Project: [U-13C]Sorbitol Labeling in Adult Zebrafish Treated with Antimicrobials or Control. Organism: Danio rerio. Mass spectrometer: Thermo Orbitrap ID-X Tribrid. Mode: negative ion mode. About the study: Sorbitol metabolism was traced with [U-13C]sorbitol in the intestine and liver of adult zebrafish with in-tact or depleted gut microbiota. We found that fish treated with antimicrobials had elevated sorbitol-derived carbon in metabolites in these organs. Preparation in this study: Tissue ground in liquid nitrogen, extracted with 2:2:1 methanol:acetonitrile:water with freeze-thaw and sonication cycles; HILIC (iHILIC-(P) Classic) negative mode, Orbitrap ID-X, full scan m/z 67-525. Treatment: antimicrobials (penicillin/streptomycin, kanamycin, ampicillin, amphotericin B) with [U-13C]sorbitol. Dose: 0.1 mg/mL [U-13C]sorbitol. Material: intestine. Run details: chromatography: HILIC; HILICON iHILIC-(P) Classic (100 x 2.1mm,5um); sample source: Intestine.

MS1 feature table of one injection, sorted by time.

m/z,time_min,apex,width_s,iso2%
160.937,5.78,3.2e3,4,-
143.107,5.79,5.5e3,121,-
134.865,5.79,4.5e3,21,-
135.029,5.79,3.3e3,5,-
172.957,5.79,3.2e3,25,-
151.043,5.80,4.7e3,17,-
154.062,5.80,3.3e3,8,-
259.068,5.81,4.0e3,8,-
123.902,5.82,5.5e4,9,-
156.001,5.82,7.4e3,38,-
264.145,5.82,4.4e3,7,-
114.936,5.83,1.3e4,18,-
256.236,5.83,4.4e3,42,-
182.989,5.84,9.9e4,22,-
157.123,5.84,2.7e4,62,-
293.176,5.84,1.2e4,127,-
146.025,5.84,7.7e3,44,-
166.054,5.84,3.6e3,13,-
141.020,5.85,6.6e3,21,-
156.998,5.85,4.6e3,36,-
295.191,5.85,3.2e3,25,-
147.030,5.86,8.0e3,13,-
271.064,5.86,4.6e3,7,-
174.956,5.90,2.2e4,28,-
215.082,5.90,5.1e3,9,-
88.004,5.90,4.9e3,27,-
104.021,5.90,3.6e3,6,-
244.031,5.90,3.3e3,9,-
244.130,5.91,3.4e3,5,-
149.043,5.93,3.9e3,10,-
80.917,5.94,2.3e4,11,-
106.041,5.94,5.1e3,2,-
230.046,5.95,7.1e3,10,-
357.251,5.95,4.4e3,4,-
116.050,5.95,3.3e3,8,-
123.027,5.96,3.4e3,36,-
243.011,5.97,3.8e3,6,-
100.040,5.98,3.9e3,7,-
150.056,5.98,3.5e3,11,-
146.966,5.99,9.9e4,13,-
119.947,5.99,5.9e3,17,-
99.020,5.99,5.4e3,48,-
285.085,5.99,3.4e3,10,-
123.902,6.00,4.8e4,9,-
254.096,6.01,3.6e3,7,-
114.056,6.04,8.6e4,2,-
253.093,6.04,3.8e4,7,-
193.071,6.04,1.1e4,10,-
158.061,6.04,1.1e4,12,-
146.082,6.05,1.8e4,9,-
141.020,6.05,8.1e3,16,-
94.981,6.06,3.9e4,3,-
201.025,6.06,4.6e3,8,-
101.025,6.06,3.3e3,7,-
82.041,6.07,3.7e3,8,-
182.989,6.08,8.6e4,4,-
214.065,6.11,4.7e3,11,-
114.058,6.12,9.0e3,4,8
147.030,6.12,5.2e3,7,-
75.009,6.12,3.9e3,5,-
121.031,6.14,8.0e4,8,-
196.059,6.14,5.8e3,7,-
94.981,6.15,3.6e4,13,-
171.066,6.15,6.2e3,16,-
157.036,6.16,4.0e3,10,-
141.020,6.19,7.8e3,18,-
129.067,6.22,3.4e3,11,-
105.018,6.23,1.5e4,3,-
243.011,6.23,3.8e3,7,-
78.919,6.25,2.4e4,11,-
169.849,6.25,4.0e3,30,-
254.017,6.27,4.1e3,11,-
198.074,6.28,9.3e3,11,-
212.059,6.28,3.3e3,10,-
283.087,6.29,1.1e4,9,-
141.020,6.29,1.0e4,13,-
147.030,6.30,4.3e3,7,-
87.009,6.32,3.2e3,6,-
345.080,6.34,3.3e3,10,-
104.021,6.36,3.3e3,13,-
284.062,6.37,4.3e3,18,-
221.067,6.42,1.2e5,15,-
182.989,6.42,8.6e4,22,-
121.031,6.43,5.9e4,2,-
307.112,6.43,3.0e4,24,4
118.993,6.43,9.3e3,88,-
173.093,6.46,3.6e3,10,-
256.059,6.46,3.5e3,12,-
283.078,6.47,1.5e4,12,-
259.068,6.47,4.8e3,10,-
128.010,6.47,3.4e3,51,-
121.031,6.48,4.6e4,15,-
147.030,6.49,4.9e3,12,-
182.989,6.50,9.4e4,20,-
87.003,6.50,3.8e3,19,-
248.150,6.51,2.0e4,10,-
73.030,6.52,2.5e4,5,-
129.056,6.52,6.8e3,49,-
243.009,6.52,6.7e3,148,-
124.040,6.52,3.9e3,56,-
162.982,6.53,2.8e4,112,-
146.046,6.53,7.4e3,16,-
115.040,6.53,5.7e3,80,-
106.041,6.53,4.5e3,5,-
99.006,6.53,3.2e3,44,-
94.981,6.54,3.7e4,4,-
202.079,6.54,8.5e3,143,-
248.973,6.54,8.2e3,114,-
149.944,6.54,3.2e3,54,-
119.947,6.55,4.1e3,5,-
147.030,6.56,4.8e3,4,-
174.113,6.56,3.2e3,11,-
174.992,6.56,3.2e3,18,-
125.899,6.57,6.3e3,5,-
98.024,6.58,3.5e3,20,-
127.001,6.58,3.3e3,16,-
111.020,6.59,5.3e3,20,-
68.996,6.60,3.5e4,36,-
83.025,6.60,1.4e4,24,-
147.946,6.60,6.7e3,70,-
101.025,6.60,4.8e3,4,-
114.936,6.63,1.9e4,42,-
75.009,6.63,7.7e3,24,-
289.177,6.64,6.7e3,11,-
166.037,6.65,3.7e3,3,-
134.894,6.66,3.2e3,11,-
88.004,6.67,3.2e3,8,-
125.900,6.68,3.0e4,26,-
166.037,6.69,7.4e3,3,-
131.035,6.73,4.5e4,4,-
250.011,6.73,4.0e3,7,-
146.082,6.74,3.3e4,9,-
223.068,6.74,7.0e3,9,-
105.019,6.74,6.5e3,4,-
247.037,6.74,3.9e3,8,-
220.119,6.75,8.6e4,8,-
117.019,6.75,1.1e4,33,-
116.035,6.75,3.5e3,47,-
181.071,6.76,5.0e3,10,-
172.958,6.76,3.3e3,19,-
187.092,6.77,8.1e4,6,-
138.023,6.77,3.1e4,4,-
147.030,6.77,8.6e3,19,-
223.070,6.77,3.8e3,5,-
131.035,6.78,8.1e4,3,-
250.087,6.78,7.7e3,8,-
143.991,6.79,4.2e3,27,-
89.026,6.79,3.3e3,8,-
94.981,6.80,5.4e4,26,-
105.019,6.81,8.4e3,7,-
96.970,6.81,3.7e3,7,-
121.039,6.84,3.9e3,58,-
151.043,6.84,3.3e3,8,-
203.067,6.85,3.3e3,10,-
208.047,6.86,3.8e3,10,-
157.123,6.92,2.4e4,50,-
315.069,6.92,1.3e4,11,-
87.045,6.92,5.9e3,30,-
121.029,6.92,5.8e3,79,-
179.046,6.92,3.6e3,31,-
146.966,6.93,1.1e5,2,-
121.031,6.93,1.4e4,12,-
142.020,6.94,1.9e4,48,-
141.020,6.94,1.0e4,41,-
103.004,6.94,6.3e3,3,-
218.139,6.94,5.5e3,10,-
204.124,6.94,3.5e3,9,-
217.003,6.96,5.2e4,73,-
483.183,6.97,4.4e3,10,-
115.040,6.97,3.3e3,5,-
124.040,6.98,3.8e3,14,-
156.991,6.99,1.9e4,51,-
151.043,6.99,4.6e3,16,-
201.025,7.00,8.1e3,50,-
182.989,7.01,8.6e4,61,-
103.003,7.01,7.2e3,20,-
127.015,7.01,4.9e3,71,-
313.114,7.02,3.7e3,8,-
134.865,7.04,5.3e3,18,-
118.993,7.05,6.2e3,5,-
132.038,7.05,3.4e3,22,-
134.866,7.06,5.9e3,14,-
134.895,7.07,3.9e4,7,-
132.868,7.07,1.3e4,19,-
101.061,7.07,4.1e3,5,-
267.098,7.07,3.4e3,7,-
163.041,7.07,3.2e3,11,-
127.897,7.08,1.2e4,13,-
103.004,7.08,5.8e3,5,-
136.863,7.08,3.9e3,10,-
117.020,7.09,5.0e3,2,-
94.925,7.09,3.8e3,7,-
262.071,7.10,3.7e3,8,-
180.071,7.12,1.0e4,8,-
89.026,7.13,5.5e3,19,-
262.069,7.13,5.1e3,10,-
71.014,7.14,1.6e4,13,-
163.040,7.14,7.2e3,8,-
101.024,7.15,6.0e4,8,-
360.130,7.15,7.1e3,7,-
238.025,7.15,6.2e3,8,25
215.027,7.15,5.0e3,18,-
121.945,7.15,3.5e3,5,-
201.027,7.15,3.2e3,4,-
123.902,7.16,1.2e5,4,-
239.078,7.16,9.7e4,9,1
102.056,7.16,5.7e4,8,-
161.046,7.16,4.2e4,10,-
113.024,7.16,3.4e4,10,-
367.105,7.16,4.7e3,8,-
214.066,7.19,8.5e4,7,-
143.035,7.19,3.5e4,11,-
248.975,7.19,3.6e3,8,-
215.041,7.21,4.5e3,6,-
180.072,7.22,6.3e3,8,-
105.019,7.22,6.0e3,7,-
75.009,7.22,3.5e3,7,-
240.082,7.22,3.2e3,9,-
217.036,7.22,3.2e3,13,-
114.936,7.23,4.8e4,18,-
116.934,7.23,1.1e4,21,-
243.055,7.23,5.2e3,22,-
215.068,7.24,3.2e3,11,-
121.944,7.25,5.4e3,35,-
243.011,7.26,3.9e3,5,-
151.043,7.27,3.7e3,19,-
173.424,7.27,3.2e3,13,-
180.030,7.28,2.6e4,13,-
119.947,7.28,2.3e4,34,-
121.031,7.28,5.3e3,6,-
105.019,7.29,7.9e3,7,-
189.088,7.29,4.1e3,9,-
117.020,7.29,3.9e3,8,-
164.035,7.30,4.5e3,12,-
136.892,7.30,3.7e3,3,-
88.040,7.32,4.1e4,7,-
225.051,7.32,4.3e3,12,-
134.865,7.33,5.4e3,4,-
105.020,7.34,4.0e3,4,-
121.031,7.35,6.5e3,17,-
123.904,7.36,3.2e3,7,-
136.863,7.37,5.0e3,5,-
134.865,7.38,1.9e4,8,-
71.014,7.38,4.9e3,6,-
141.020,7.39,1.2e4,11,-
132.868,7.40,3.5e4,18,-
116.973,7.40,3.9e3,5,-
75.009,7.40,3.4e3,5,-
136.892,7.42,2.4e4,7,-
243.011,7.42,3.8e3,7,-
99.008,7.43,3.3e3,9,-
217.036,7.45,4.3e3,11,-
136.863,7.46,8.5e3,8,-
197.038,7.46,3.2e3,19,-
92.928,7.48,6.1e4,27,-
94.925,7.48,3.0e4,25,-
135.895,7.48,8.4e3,25,-
71.014,7.48,4.3e3,4,-
134.866,7.50,1.8e4,8,-
149.045,7.50,1.5e4,10,-
171.831,7.50,5.7e3,8,-
209.949,7.50,4.1e3,10,-
118.001,7.51,3.5e3,14,-
130.957,7.52,9.6e3,16,-
136.863,7.53,6.0e3,7,-
199.035,7.53,3.9e3,12,-
226.997,7.54,5.3e4,25,-
197.808,7.54,2.1e4,25,-
167.836,7.54,1.6e4,17,-
160.842,7.54,7.8e3,24,-
174.012,7.54,4.9e3,8,-
116.004,7.54,3.9e3,16,-
195.088,7.54,3.4e3,10,-
142.998,7.54,3.2e3,10,-
228.993,7.55,1.1e4,28,-
162.840,7.55,4.0e3,4,-
96.970,7.56,1.0e5,2,-
98.967,7.56,2.2e4,25,-
220.043,7.56,5.8e3,8,-
322.123,7.57,5.5e4,11,5
187.061,7.57,1.3e4,10,-
237.088,7.57,8.3e3,8,-
170.833,7.57,5.4e3,26,-
116.973,7.57,4.2e3,7,-
195.811,7.58,1.5e4,26,-
217.035,7.58,9.6e3,6,-
215.027,7.58,7.3e3,10,-
329.153,7.58,5.3e3,19,-
220.045,7.58,3.7e3,9,-
243.011,7.58,3.3e3,9,-
215.038,7.59,1.8e4,11,-
338.109,7.59,4.1e3,11,-
112.052,7.60,5.8e3,10,-
171.832,7.60,5.7e3,8,-
143.071,7.60,4.9e3,12,-
135.030,7.61,1.1e5,8,-
96.970,7.61,1.1e5,24,-
88.041,7.61,4.3e3,7,-
316.117,7.62,2.0e4,9,-
310.096,7.62,1.2e4,13,-
167.013,7.62,1.2e4,10,-
199.805,7.62,8.8e3,27,-
179.061,7.62,4.1e3,10,-
118.993,7.62,3.9e3,8,-
180.059,7.63,1.7e4,10,-
292.072,7.63,8.8e3,9,-
242.079,7.64,6.1e3,10,-
143.035,7.65,4.4e4,10,-
136.892,7.65,3.7e4,21,-
71.014,7.65,2.0e4,8,-
169.834,7.65,1.2e4,15,-
162.839,7.65,7.9e3,27,-
116.972,7.65,7.1e3,31,-
218.042,7.65,5.0e3,12,-
217.024,7.65,4.4e3,7,-
99.009,7.65,3.5e3,13,-
239.078,7.66,1.1e5,8,1
101.025,7.66,6.3e4,9,-
161.046,7.66,5.2e4,9,-
113.024,7.66,4.0e4,7,-
117.020,7.66,3.4e3,4,-
147.031,7.66,3.4e3,4,-
240.080,7.67,4.3e3,12,-
132.900,7.67,4.2e3,8,-
78.959,7.67,3.2e3,30,-
304.086,7.68,3.7e3,11,-
208.985,7.68,3.2e3,28,-
215.039,7.69,1.9e4,13,-
215.040,7.69,1.4e4,5,-
217.036,7.69,9.5e3,8,-
215.042,7.69,6.6e3,4,-
179.060,7.69,6.0e3,10,-
258.182,7.69,3.8e3,13,-
169.835,7.70,5.3e3,5,-
459.139,7.70,5.2e3,9,35
85.029,7.71,3.4e3,19,-
80.965,7.72,4.8e4,8,-
180.031,7.73,3.3e3,8,-
125.900,7.74,4.6e4,10,-
110.976,7.74,2.7e4,6,-
153.868,7.74,4.3e3,25,-
99.008,7.74,3.4e3,4,-
121.944,7.75,4.4e3,7,-
162.982,7.76,2.9e4,34,-
205.083,7.76,6.5e3,8,-
136.863,7.77,4.6e3,12,-
156.998,7.77,4.0e3,6,-
106.041,7.77,3.3e3,10,-
119.947,7.78,1.9e4,7,-
87.003,7.78,3.9e3,11,-
89.026,7.78,3.7e3,9,-
116.935,7.78,3.4e3,5,-
146.966,7.79,1.2e5,5,-
88.040,7.79,7.1e4,2,-
174.957,7.79,2.6e4,40,-
68.996,7.80,2.8e4,11,-
194.032,7.80,2.6e4,7,-
141.020,7.80,1.0e4,13,-
254.015,7.80,8.4e3,8,-
123.902,7.81,1.2e5,16,-
94.981,7.81,3.3e4,8,-
111.020,7.81,3.8e3,9,-
114.056,7.81,3.6e3,8,-
130.051,7.82,3.1e4,3,-
121.031,7.82,4.7e3,4,-
257.027,7.82,4.3e3,5,-
248.975,7.83,4.8e3,7,-
174.040,7.83,3.9e3,8,-
168.078,7.84,1.1e4,7,-
188.020,7.84,5.6e3,4,-
156.998,7.84,3.2e3,7,-
130.052,7.85,3.5e4,4,-
125.900,7.85,3.5e4,5,-
166.039,7.85,1.0e4,8,-
297.108,7.85,7.4e3,8,28
120.039,7.87,7.6e3,5,-
116.072,7.88,5.6e3,9,-
87.009,7.88,5.1e3,5,-
130.056,7.88,3.3e3,8,-
120.038,7.89,6.5e3,2,-
101.025,7.89,5.2e3,2,-
130.053,7.90,1.6e4,4,-
112.052,7.93,3.5e4,11,-
212.065,7.93,1.5e4,12,-
283.114,7.93,9.3e3,16,-
131.060,7.93,5.0e3,5,-
262.135,7.93,3.4e3,9,-
261.133,7.94,8.2e4,7,-
392.202,7.94,1.7e4,8,-
212.067,7.94,9.5e3,11,-
283.116,7.94,6.3e3,4,-
165.042,7.94,3.4e3,12,-
255.235,7.95,6.5e3,4,-
117.019,7.96,1.8e4,22,-
131.059,7.96,1.2e4,10,-
182.990,7.96,1.1e4,5,-
147.031,7.96,3.9e3,10,-
97.028,7.97,3.4e3,9,-
130.068,7.98,5.9e3,7,-
88.046,7.99,3.8e3,7,-
